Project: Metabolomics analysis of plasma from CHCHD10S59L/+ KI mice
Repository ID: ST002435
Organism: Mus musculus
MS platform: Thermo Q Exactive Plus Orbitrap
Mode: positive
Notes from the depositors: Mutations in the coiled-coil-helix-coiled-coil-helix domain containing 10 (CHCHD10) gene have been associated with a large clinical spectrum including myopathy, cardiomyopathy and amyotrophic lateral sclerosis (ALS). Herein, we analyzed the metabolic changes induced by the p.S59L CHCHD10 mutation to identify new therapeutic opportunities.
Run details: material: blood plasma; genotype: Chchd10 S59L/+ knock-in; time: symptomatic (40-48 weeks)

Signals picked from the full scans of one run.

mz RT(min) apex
112.076 16.21 5.1e5
102.056 16.25 5.1e5
263.088 16.26 3.8e5
112.076 16.26 5.4e5
132.066 16.27 5.3e5
100.076 16.27 3.7e5
112.076 16.28 5.5e5
61.041 16.29 5.3e5
132.066 16.32 5.5e5
376.728 16.32 3.9e5
60.045 16.34 4.9e5
102.056 16.34 4.5e5
61.041 16.34 5.4e5
112.076 16.37 5.3e5
83.061 16.37 1.3e6
114.092 16.37 5.7e5
119.090 16.37 4.5e5
61.041 16.38 5.5e5
120.102 16.38 3.9e5
72.082 16.38 3.7e5
132.102 16.39 1.2e6
132.066 16.39 4.2e5
151.116 16.39 4.1e5
184.074 16.40 1.0e6
98.985 16.40 4.5e5
136.112 16.40 3.6e5
280.093 16.41 1.0e6
603.114 16.41 6.3e5
594.119 16.41 6.0e5
98.985 16.41 4.4e5
515.214 16.42 1.9e6
125.000 16.42 9.8e5
61.041 16.42 6.7e5
149.024 16.42 4.0e5
336.088 16.43 2.3e6
112.076 16.43 5.4e5
132.066 16.44 3.9e5
147.085 16.44 4.3e5
100.076 16.45 4.0e5
114.092 16.46 5.5e5
60.045 16.47 4.8e5
102.056 16.49 4.2e5
154.134 16.50 1.5e6
74.061 16.50 5.4e5
132.066 16.50 4.5e5
61.041 16.50 6.0e5
132.066 16.54 4.8e5
102.056 16.56 3.8e5
161.129 16.56 4.1e5
132.066 16.56 4.1e5
132.066 16.59 4.8e5
112.076 16.60 5.2e5
132.066 16.63 4.9e5
102.056 16.63 3.8e5
316.084 16.63 3.8e5
235.093 16.65 2.2e6
102.056 16.65 4.0e5
132.066 16.66 4.9e5
112.076 16.67 5.5e5
102.056 16.69 3.9e5
61.041 16.73 5.7e5
61.041 16.74 5.2e5
112.076 16.75 5.4e5
132.066 16.76 5.2e5
129.066 16.79 3.7e5
102.056 16.80 3.6e5
114.092 16.82 5.2e5
60.045 16.83 5.0e5
132.066 16.84 4.3e5
74.097 16.89 7.5e5
132.066 16.91 4.8e5
61.041 16.94 6.0e5
112.076 16.97 5.4e5
175.145 17.00 1.9e6
100.076 17.02 3.5e5
102.056 17.03 4.0e5
112.076 17.09 5.3e5
112.076 17.16 5.3e5
132.066 17.17 4.4e5
74.061 17.18 5.0e5
336.658 17.18 8.7e5
112.076 17.23 5.5e5
263.088 17.23 3.7e5
112.076 17.28 5.4e5
61.041 17.29 5.8e5
74.061 17.29 4.8e5
112.076 17.33 5.5e5
368.233 17.35 5.9e5
74.061 17.37 4.7e5
132.066 17.44 3.9e5
320.219 17.49 4.0e5
132.066 17.53 4.5e5
116.082 17.55 5.2e5
494.813 17.56 2.5e6
471.797 17.56 2.3e6
470.813 17.56 1.9e6
184.986 17.56 1.8e6
139.988 17.56 1.7e6
453.786 17.56 1.4e6
488.824 17.56 1.4e6
162.113 17.56 1.3e6
467.803 17.56 1.0e6
508.829 17.56 9.6e5
299.890 17.56 8.7e5
507.845 17.56 8.3e5
143.959 17.56 7.3e5
512.824 17.56 7.3e5
504.835 17.56 6.9e5
484.829 17.56 6.8e5
116.972 17.56 6.7e5
449.791 17.56 5.9e5
140.996 17.56 5.8e5
144.102 17.56 5.7e5
527.851 17.56 5.5e5
466.819 17.56 5.1e5
489.807 17.56 5.1e5
181.989 17.56 4.7e5
204.124 17.56 4.2e5
74.072 17.56 4.1e5
161.970 17.56 3.9e5
570.714 17.56 3.7e5
306.893 17.56 3.6e5
186.957 17.56 7.9e5
158.962 17.56 7.0e5
200.973 17.56 6.5e5
69.046 17.56 5.2e5
114.067 17.56 4.1e5
223.989 17.57 1.4e6
361.225 17.57 1.1e6
128.951 17.57 8.2e5
129.066 17.57 7.2e5
169.978 17.57 6.2e5
291.013 17.57 5.9e5
113.964 17.57 5.6e5
258.111 17.57 5.2e5
71.061 17.57 4.9e5
199.988 17.57 4.3e5
280.868 17.57 3.6e5
182.962 17.57 3.6e5
303.884 17.67 8.9e5
141.984 17.67 5.3e5
116.972 17.67 4.5e5
470.813 17.67 4.4e5
140.996 17.67 4.1e5
184.986 17.67 1.5e6
186.981 17.67 5.8e5
114.092 17.69 4.4e5
132.066 17.70 4.3e5
296.259 17.70 4.4e5
170.118 17.71 5.1e5
83.061 17.74 4.7e5
315.635 17.74 1.6e6
246.182 17.75 1.4e6
325.249 17.75 5.9e5
114.092 17.76 4.4e5
100.076 17.76 3.9e5
349.019 17.77 1.4e6
308.627 17.77 9.3e5
500.840 17.77 5.2e5
83.061 17.77 4.4e5
523.856 17.77 3.7e5
346.021 17.78 3.6e5
61.041 17.79 4.5e5
228.098 17.80 8.6e5
102.056 17.80 4.1e5
132.066 17.80 7.2e5
184.986 17.81 1.8e6
139.988 17.81 1.3e6
104.108 17.81 1.3e6
143.959 17.81 6.8e5
112.076 17.81 6.7e5
116.972 17.81 5.3e5
140.996 17.81 4.9e5
504.835 17.81 4.8e5
527.851 17.81 3.7e5
161.970 17.81 3.6e5
242.642 17.82 7.7e5
83.061 17.83 5.4e5
100.076 17.84 5.1e5
167.013 17.84 9.0e5
132.066 17.84 9.9e5
282.280 17.84 7.7e5
296.259 17.84 7.3e5
280.264 17.84 3.8e5
102.055 17.85 6.6e5
331.055 17.86 7.5e5
439.680 17.87 6.6e5
61.041 17.87 5.9e5
84.960 17.88 5.1e5
125.987 17.88 8.1e5
88.040 17.89 3.9e5
331.046 17.89 7.0e5
102.055 17.89 6.7e5
179.129 17.90 5.9e5
357.251 17.90 5.3e5
84.960 17.90 4.2e5
355.012 17.90 4.1e5
74.061 17.90 4.9e5
191.103 17.91 1.4e6
61.041 17.91 6.8e5
